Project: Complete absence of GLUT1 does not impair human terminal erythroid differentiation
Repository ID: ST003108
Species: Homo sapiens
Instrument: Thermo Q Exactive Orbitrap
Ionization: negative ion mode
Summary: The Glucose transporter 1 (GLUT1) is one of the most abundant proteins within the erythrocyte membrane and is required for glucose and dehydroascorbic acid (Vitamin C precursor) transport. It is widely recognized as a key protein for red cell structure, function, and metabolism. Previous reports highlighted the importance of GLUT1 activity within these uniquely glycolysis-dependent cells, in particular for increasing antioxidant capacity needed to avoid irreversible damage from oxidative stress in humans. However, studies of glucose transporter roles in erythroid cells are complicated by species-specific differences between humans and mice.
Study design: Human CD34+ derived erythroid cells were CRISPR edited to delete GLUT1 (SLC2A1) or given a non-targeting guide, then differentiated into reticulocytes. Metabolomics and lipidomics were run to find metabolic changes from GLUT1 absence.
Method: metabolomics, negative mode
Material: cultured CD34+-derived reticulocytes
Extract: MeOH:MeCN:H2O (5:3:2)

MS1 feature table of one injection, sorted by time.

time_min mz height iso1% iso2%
1.55 84.0268 2.4e3 - -
1.55 118.9285 1.7e3 - -
1.55 96.9748 1.7e3 - -
1.55 191.0188 1.6e3 - -
1.55 147.0187 1.5e3 - -
1.55 97.0279 1.3e3 - -
1.56 253.2170 1.7e3 - -
1.57 208.0608 4.8e3 - -
1.57 180.8585 2.0e3 - -
1.57 176.9694 1.9e3 - -
1.57 182.9666 1.4e3 - -
1.57 196.8682 1.3e3 - -
1.57 140.0340 1.3e3 - -
1.58 84.9891 2.8e4 - -
1.58 68.0126 4.7e3 - -
1.58 118.9648 4.1e3 - -
1.58 121.9425 3.4e3 - -
1.58 90.9698 2.9e3 - -
1.58 220.9595 2.8e3 - -
1.58 143.9901 2.6e3 - -
1.58 123.0073 2.3e3 - -
1.58 94.0283 2.0e3 - -
1.58 90.9342 1.7e3 - -
1.58 74.9922 1.7e3 - -
1.58 164.9621 1.7e3 - -
1.58 192.9105 1.6e3 - -
1.58 115.0022 1.6e3 - -
1.58 217.0023 1.4e3 - -
1.58 145.0606 1.4e3 - -
1.58 118.9294 2.1e3 - -
1.60 657.1579 1.3e3 - -
1.62 803.1057 1.9e3 57 -
1.62 240.9449 1.4e3 - -
1.64 187.0089 1.0e4 - -
1.64 144.9980 9.1e3 - -
1.64 117.0029 2.3e3 - -
1.64 162.9537 2.0e3 - -
1.64 196.9048 1.8e3 - -
1.64 213.0550 1.5e3 - -
1.64 253.0827 1.4e3 - -
